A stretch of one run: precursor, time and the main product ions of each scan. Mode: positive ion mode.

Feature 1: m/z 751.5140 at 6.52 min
peak_mz;Abund
751.515;100
334.249;7
624.766;7
468.938;6
638.805;6
226.959;6
319.158;6
605.284;6
490.764;6
731.861;6
466.798;5
470.513;5
504.774;5
684.420;5
509.606;5
687.433;5
688.258;5
709.298;5

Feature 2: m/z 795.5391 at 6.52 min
peak_mz;Abund
795.541;100
313.272;13
263.912;11
123.078;10
792.424;9
145.100;8
221.131;8
514.096;8
734.378;8
767.435;8
793.449;8
195.125;8
438.263;8
557.789;8
572.771;8
240.178;7
619.851;7
667.200;7

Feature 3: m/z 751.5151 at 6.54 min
peak_mz;Abund
751.513;100
683.421;9
244.183;7
646.363;6
528.790;6
286.096;6
107.036;6
373.116;5
145.050;5
685.451;5
749.422;5
313.285;5
251.036;5
98.922;5
747.587;5
525.331;5
731.350;5
748.436;5

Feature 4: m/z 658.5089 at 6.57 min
peak_mz;Abund
658.515;100
655.376;52
127.080;41
475.265;35
561.522;35
254.145;33
583.284;32
363.240;31
448.789;31
503.321;29
147.085;28
641.470;28
655.254;28
567.804;27
141.164;27
486.922;27
591.248;27
611.332;27

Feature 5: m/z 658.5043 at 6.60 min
peak_mz;Abund
658.509;100
656.279;76
655.271;62
233.062;45
648.064;45
362.732;43
456.377;43
534.223;42
591.838;41
595.267;40
388.826;39
435.879;39
497.253;38
555.229;38
362.857;37
363.137;37
467.379;37
519.240;37

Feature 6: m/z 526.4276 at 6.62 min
peak_mz;Abund
526.427;100
510.416;83
428.851;79
478.190;70
189.007;69
327.126;67
412.247;67
429.717;67
410.846;66
487.365;66
291.233;64
313.216;64
439.694;64
444.960;64
455.077;64
233.945;63
304.190;63
496.863;63

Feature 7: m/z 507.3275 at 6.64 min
peak_mz;Abund
507.332;100
327.203;30
133.086;19
505.324;10
265.164;10
269.046;10
262.034;10
272.268;10
285.103;10
409.701;10
462.238;10
505.372;10
423.178;9
177.119;9
259.113;9
260.801;9
426.731;9
504.340;9

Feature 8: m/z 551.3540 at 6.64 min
peak_mz;Abund
551.355;100
549.246;15
549.370;12
425.215;10
548.357;9
171.065;8
265.169;8
526.997;8
486.724;8
303.128;8
133.085;8
184.105;8
315.290;8
422.830;8
239.152;7
371.221;7
549.070;7
527.999;7

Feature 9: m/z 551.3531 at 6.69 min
peak_mz;Abund
551.354;100
177.111;34
133.086;15
371.229;14
221.132;11
315.287;10
127.040;9
183.113;9
502.000;9
291.097;8
365.139;8
521.213;8
271.269;8
228.229;8
425.207;8
125.049;8
459.409;8
113.132;8

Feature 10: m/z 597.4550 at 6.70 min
peak_mz;Abund
595.382;100
597.452;33
390.300;13
583.457;13
415.253;12
111.119;11
287.147;10
585.777;10
533.883;10
546.326;10
409.826;10
420.817;9
159.079;9
161.116;9
271.261;9
445.262;9
471.018;9
271.182;8

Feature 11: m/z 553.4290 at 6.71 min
peak_mz;Abund
551.353;100
553.430;54
177.112;45
133.086;35
371.226;21
221.139;16
183.208;13
309.190;12
315.290;12
271.262;10
509.407;10
327.209;9
265.169;9
265.071;8
178.113;7
201.818;7
310.190;7
227.130;7

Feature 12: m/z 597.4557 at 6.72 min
peak_mz;Abund
595.383;100
271.257;21
315.297;21
509.412;20
177.112;17
415.253;17
597.449;16
455.365;15
531.377;14
552.362;13
278.102;13
232.926;13
175.103;12
578.649;12
514.781;12
113.153;12
221.137;11
348.194;11

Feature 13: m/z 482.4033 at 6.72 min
peak_mz;Abund
465.379;100
480.276;77
482.405;77
283.176;64
121.061;50
303.183;43
406.893;42
378.177;40
402.836;39
411.249;39
449.101;39
177.112;38
405.846;37
467.372;37
274.862;37
406.099;37
443.361;37
178.119;36

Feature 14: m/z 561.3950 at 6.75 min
peak_mz;Abund
561.398;100
290.058;8
559.383;7
160.997;7
373.281;7
236.108;7
526.659;7
191.040;6
474.383;6
266.064;6
145.043;6
226.962;6
520.969;6
454.881;5
340.218;5
453.854;5
528.506;5
295.159;5

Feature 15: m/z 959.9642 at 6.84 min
peak_mz;Abund
959.966;100
866.175;11
955.447;9
468.334;9
800.998;8
549.246;8
499.172;8
751.930;8
871.663;7
850.636;7
361.217;7
834.401;7
859.495;7
866.101;7
934.021;7
613.390;7
856.655;7
581.410;7

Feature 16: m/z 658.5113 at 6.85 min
peak_mz;Abund
658.510;100
655.274;72
641.478;56
572.270;53
142.088;49
564.786;48
511.090;46
654.235;46
500.458;46
565.240;46
504.250;44
154.087;42
477.359;39
186.144;39
232.021;39
603.952;39
380.201;38
196.127;37

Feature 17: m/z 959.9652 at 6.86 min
peak_mz;Abund
959.966;100
958.021;9
151.071;7
313.287;7
816.231;6
573.767;6
781.243;5
707.847;5
617.321;5
837.165;5
894.609;5
639.484;5
634.115;5
767.181;5
330.016;5
674.402;5
882.079;5
137.093;5

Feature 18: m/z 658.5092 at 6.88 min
peak_mz;Abund
658.512;100
654.442;66
655.254;53
550.699;47
158.965;44
519.286;40
329.112;38
520.565;38
583.895;37
643.239;37
194.034;36
493.139;36
534.251;35
585.103;35
643.446;35
133.082;33
465.239;33
496.810;33

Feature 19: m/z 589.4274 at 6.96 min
peak_mz;Abund
589.426;100
587.314;12
587.414;11
587.353;9
547.352;7
447.701;7
226.952;6
344.885;6
295.234;6
507.321;5
545.916;5
563.245;5
585.984;5
323.135;5
263.156;5
483.852;5
349.283;5
391.878;5

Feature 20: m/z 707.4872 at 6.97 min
peak_mz;Abund
707.491;100
531.081;10
361.660;10
593.272;10
546.772;9
658.421;9
550.787;9
132.083;9
219.017;9
588.772;8
641.760;8
658.278;8
505.950;8
540.780;8
643.759;8
347.248;8
652.042;8
704.461;8

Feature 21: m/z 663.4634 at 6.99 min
peak_mz;Abund
663.462;100
592.235;4
557.929;4
502.389;4
223.101;4
580.801;3
413.258;3
562.310;3
621.392;3
451.809;3
291.212;3
501.675;3
592.434;3
239.127;3
303.246;3
482.002;3
508.833;3
611.312;3

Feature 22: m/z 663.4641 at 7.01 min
peak_mz;Abund
663.466;100
226.951;6
445.771;5
557.130;5
592.313;5
331.700;5
661.771;5
617.123;4
602.876;4
349.295;4
399.364;4
450.202;4
660.384;4
598.778;4
375.164;4
438.726;4
508.766;4
524.578;4

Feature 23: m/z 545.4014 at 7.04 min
peak_mz;Abund
545.402;100
507.505;8
543.382;7
498.988;6
516.499;4
503.313;4
499.488;4
494.222;3
361.425;3
452.227;3
135.053;3
423.165;3
491.500;3
393.657;3
538.542;3
480.477;3
487.861;3
498.490;3

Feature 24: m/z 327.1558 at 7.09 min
peak_mz;Abund
327.154;100
245.081;22
325.260;15
325.153;10
285.277;8
320.136;8
259.103;8
325.210;8
267.139;8
300.897;8
241.191;7
265.139;7
215.053;7
284.898;7
304.901;7
310.179;7
307.152;7
253.949;7

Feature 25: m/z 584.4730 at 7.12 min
peak_mz;Abund
567.459;100
327.036;64
541.859;63
563.458;60
153.187;51
465.818;51
509.844;49
280.111;47
514.809;47
550.274;47
378.836;45
455.268;44
141.164;43
384.861;43
433.807;43
215.149;42
527.413;42
528.446;42

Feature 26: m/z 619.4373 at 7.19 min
peak_mz;Abund
619.435;100
333.238;10
456.373;9
615.226;8
539.865;8
162.111;7
408.815;7
583.352;7
158.966;7
401.173;7
574.800;7
616.426;7
617.432;7
279.139;7
585.743;7
350.904;7
355.257;7
482.806;7

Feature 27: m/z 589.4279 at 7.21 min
peak_mz;Abund
589.428;100
226.953;1
587.417;1
541.702;1
583.568;1
465.522;1
443.265;1
518.342;1
531.755;1
539.947;1
331.170;1
567.263;1
586.398;1
434.832;1
463.124;1
496.663;1
547.126;1
492.940;1

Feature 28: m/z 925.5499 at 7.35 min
peak_mz;Abund
922.008;100
923.017;30
601.443;10
602.435;7
790.007;6
789.972;5
313.271;5
924.010;5
131.085;4
795.459;4
447.293;4

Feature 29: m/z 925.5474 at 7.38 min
peak_mz;Abund
922.009;100
923.017;56
924.013;14
790.000;13
923.878;9
677.980;8
131.984;7
271.158;7
601.438;7
923.702;7
314.291;7
706.745;6
313.269;6
602.515;6
791.988;5
845.419;5
169.098;5
374.455;5

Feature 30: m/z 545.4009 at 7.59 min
peak_mz;Abund
545.402;100
226.950;4
359.335;3
526.207;3
426.258;3
498.484;3
526.992;3
467.017;3
510.505;3
513.365;3
521.006;3
340.901;3
413.205;3
484.176;3
507.502;3
516.477;3
510.235;3
543.575;3

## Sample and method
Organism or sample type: Cyanobacteria
Instrument: maXis
Study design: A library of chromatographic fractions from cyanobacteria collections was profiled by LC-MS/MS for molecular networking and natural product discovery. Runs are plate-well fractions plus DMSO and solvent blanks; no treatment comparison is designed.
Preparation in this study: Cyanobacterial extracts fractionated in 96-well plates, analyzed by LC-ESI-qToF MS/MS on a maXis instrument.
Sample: method: LC-ESI-qToF MS/MS, maXis
Dataset: Cyanobacteria
MassIVE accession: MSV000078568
